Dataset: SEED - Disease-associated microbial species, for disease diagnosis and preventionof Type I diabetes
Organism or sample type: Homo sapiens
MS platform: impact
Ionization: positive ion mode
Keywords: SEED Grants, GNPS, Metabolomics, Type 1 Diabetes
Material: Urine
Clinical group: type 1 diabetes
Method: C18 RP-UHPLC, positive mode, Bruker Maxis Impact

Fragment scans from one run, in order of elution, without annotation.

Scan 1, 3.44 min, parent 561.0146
peak_list <- data.frame(Mz = c(86.0989, 155.0862, 175.1228, 185.1699, 213.0968, 293.1548, 294.1571, 341.1009, 543.3427, 559.2517),
  relInt = c(1634, 869, 793, 2406, 1708, 9999, 1653, 950, 890, 673))

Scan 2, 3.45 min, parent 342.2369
peak_list <- data.frame(Mz = c(81.0726, 85.0310, 95.0880, 121.1042, 135.1204, 139.1156, 144.1055, 145.1048, 163.1156, 342.2364),
  relInt = c(1390, 9999, 2873, 1949, 1882, 1470, 2217, 1778, 1734, 4531))

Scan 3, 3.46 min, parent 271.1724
peak_list <- data.frame(Mz = c(84.0470, 97.1038, 125.0994, 129.0693, 130.0529, 147.0800, 155.0890, 165.0734, 183.0850, 184.0883),
  relInt = c(4052, 668, 857, 873, 9999, 1578, 675, 1499, 7348, 1007))

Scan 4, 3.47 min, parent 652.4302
peak_list <- data.frame(Mz = c(89.0621, 133.0893, 134.0923, 177.1161, 203.1163, 293.1540, 364.1891, 382.2000, 635.4025, 652.4299),
  relInt = c(4711, 9999, 886, 4113, 853, 1991, 1068, 1313, 2096, 1214))

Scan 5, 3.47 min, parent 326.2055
peak_list <- data.frame(Mz = c(85.0313, 93.0717, 95.0886, 107.0887, 123.0836, 125.0977, 144.1054, 165.0943, 183.1064, 326.2047),
  relInt = c(1564, 1219, 4030, 679, 9999, 1040, 1719, 1023, 1571, 3525))

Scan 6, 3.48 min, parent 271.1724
peak_list <- data.frame(Mz = c(83.0628, 84.0471, 85.0311, 97.1037, 101.0737, 125.0991, 129.0689, 130.0530, 131.0565, 147.0800),
  relInt = c(444, 4301, 778, 577, 449, 777, 754, 9999, 490, 1535))

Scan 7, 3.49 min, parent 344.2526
peak_list <- data.frame(Mz = c(81.0727, 85.0311, 95.0878, 123.1201, 135.1205, 144.1055, 147.1208, 267.1670, 342.2374, 344.2533),
  relInt = c(1561, 9999, 1199, 2372, 1745, 2453, 1232, 1753, 1695, 7504))

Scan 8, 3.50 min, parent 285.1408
peak_list <- data.frame(Mz = c(85.0316, 153.0576, 165.0583, 166.0612, 189.0942, 203.1142, 207.1066, 227.0653, 245.0759, 263.0861),
  relInt = c(3310, 1383, 9999, 1341, 988, 1095, 4206, 1297, 2178, 1316))

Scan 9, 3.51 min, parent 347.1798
peak_list <- data.frame(Mz = c(85.0310, 93.0726, 95.0880, 107.0883, 113.0261, 135.1202, 136.1233, 141.0216, 153.1313, 159.0325),
  relInt = c(515, 2519, 1415, 5546, 623, 9999, 809, 5590, 5078, 850))

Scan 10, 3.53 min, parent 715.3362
peak_list <- data.frame(Mz = c(193.1250, 369.1626, 370.1660),
  relInt = c(1485, 9999, 1903))

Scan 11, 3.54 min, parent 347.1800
peak_list <- data.frame(Mz = c(93.0725, 95.0153, 95.0882, 107.0884, 113.0259, 135.1202, 136.1233, 141.0220, 153.1313, 159.0325),
  relInt = c(2539, 471, 1572, 5873, 558, 9999, 845, 5810, 5512, 958))

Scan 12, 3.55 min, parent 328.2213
peak_list <- data.frame(Mz = c(81.0727, 85.0305, 107.0886, 125.0988, 135.1203, 141.1306, 144.1052, 153.1309, 169.1269, 328.2209),
  relInt = c(2549, 4421, 9999, 5122, 4187, 7089, 4072, 2651, 3835, 9428))

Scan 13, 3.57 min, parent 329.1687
peak_list <- data.frame(Mz = c(85.0311, 93.0724, 107.0885, 125.0991, 135.1203, 141.1309, 144.1058, 149.0632, 157.0536, 169.1264),
  relInt = c(4072, 1008, 2639, 1056, 1810, 9999, 1379, 1532, 2090, 3984))

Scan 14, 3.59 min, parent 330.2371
peak_list <- data.frame(Mz = c(85.0312, 107.0884, 125.0992, 141.1311, 144.1059, 149.0636, 157.0539, 169.1269, 328.2210, 330.2370),
  relInt = c(4516, 1637, 922, 9999, 1456, 1809, 2210, 3908, 1484, 3571))

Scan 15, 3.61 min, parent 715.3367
peak_list <- data.frame(Mz = c(193.1249, 369.1631, 370.1665),
  relInt = c(1655, 9999, 1907))

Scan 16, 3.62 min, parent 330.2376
peak_list <- data.frame(Mz = c(81.0731, 85.0312, 123.1199, 141.1313, 144.1057, 149.0639, 157.0540, 169.1272, 253.1510, 330.2372),
  relInt = c(785, 9999, 1146, 5629, 1810, 1088, 2218, 1920, 1452, 3669))

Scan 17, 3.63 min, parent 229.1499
peak_list <- data.frame(Mz = c(91.0567, 121.0681, 122.0714, 167.0744),
  relInt = c(404, 9999, 1073, 4526))

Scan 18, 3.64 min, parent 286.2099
peak_list <- data.frame(Mz = c(85.0313, 86.0348, 144.1057, 227.1342, 286.2101),
  relInt = c(9999, 402, 1265, 1316, 2096))

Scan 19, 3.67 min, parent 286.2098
peak_list <- data.frame(Mz = c(85.0314, 86.0347, 144.1060, 227.1340, 286.2097),
  relInt = c(9999, 417, 1246, 1047, 1792))

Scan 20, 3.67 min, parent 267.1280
peak_list <- data.frame(Mz = c(84.9633, 85.0317, 98.9890, 123.0820, 129.0749, 144.9966, 151.0789, 163.0068, 181.0181, 267.1265),
  relInt = c(2783, 1345, 2379, 1423, 1451, 4519, 9999, 3696, 2287, 7841))

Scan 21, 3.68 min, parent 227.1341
peak_list <- data.frame(Mz = c(73.0323, 81.0738, 85.0318, 93.0745, 121.0683, 121.1036, 167.0747, 169.1269, 174.9893, 184.9764),
  relInt = c(1120, 1677, 1415, 1291, 9999, 691, 4199, 3112, 704, 694))

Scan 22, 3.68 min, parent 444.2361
peak_list <- data.frame(Mz = c(120.0837, 130.0676, 137.0629, 151.0794, 152.0831, 247.1395, 249.1309, 265.1506, 312.2054, 441.2885),
  relInt = c(737, 527, 609, 9999, 1042, 2134, 788, 632, 580, 569))

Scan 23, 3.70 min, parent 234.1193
peak_list <- data.frame(Mz = c(91.0573, 98.0630, 128.0658, 129.0734, 134.1000, 143.0897, 146.1004, 160.1165, 188.1124, 189.1157),
  relInt = c(1113, 3308, 845, 1360, 1723, 1977, 2066, 4907, 9999, 970))

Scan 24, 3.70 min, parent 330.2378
peak_list <- data.frame(Mz = c(85.0315, 135.1197, 141.1309, 144.1055, 149.0637, 154.0216, 157.0544, 172.0325, 253.1516, 330.2370),
  relInt = c(9999, 1022, 1911, 1848, 2467, 965, 1393, 1161, 1446, 3396))

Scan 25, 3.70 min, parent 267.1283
peak_list <- data.frame(Mz = c(98.9896, 123.0844, 144.9962, 151.0795, 152.0830, 163.0069, 267.1281),
  relInt = c(494, 1056, 494, 9999, 952, 589, 2986))

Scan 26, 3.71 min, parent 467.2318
peak_list <- data.frame(Mz = c(98.0626, 188.1125, 189.1152, 234.1193, 235.1228, 288.1374, 464.1767),
  relInt = c(1483, 5976, 884, 9999, 1533, 643, 569))

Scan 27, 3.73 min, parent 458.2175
peak_list <- data.frame(Mz = c(141.0221, 151.0796, 152.0832, 247.1402, 265.1520),
  relInt = c(788, 9999, 1003, 2141, 606))

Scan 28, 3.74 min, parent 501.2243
peak_list <- data.frame(Mz = c(130.0535, 147.0800, 151.0795, 152.0826, 234.1183, 247.1400, 248.1433, 265.1506, 267.1277, 271.1742),
  relInt = c(1941, 600, 9999, 1236, 723, 2959, 505, 959, 1961, 1127))

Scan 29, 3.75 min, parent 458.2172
peak_list <- data.frame(Mz = c(141.0223, 151.0798, 152.0831, 247.1406, 265.1518),
  relInt = c(806, 9999, 1093, 2164, 574))

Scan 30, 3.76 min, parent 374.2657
peak_list <- data.frame(Mz = c(109.1051, 127.1155, 135.1206, 144.1066, 149.0639, 153.1320, 171.1441, 297.1800, 372.2494, 374.2655),
  relInt = c(2573, 2505, 6474, 2107, 2055, 3786, 2381, 1711, 1766, 9999))
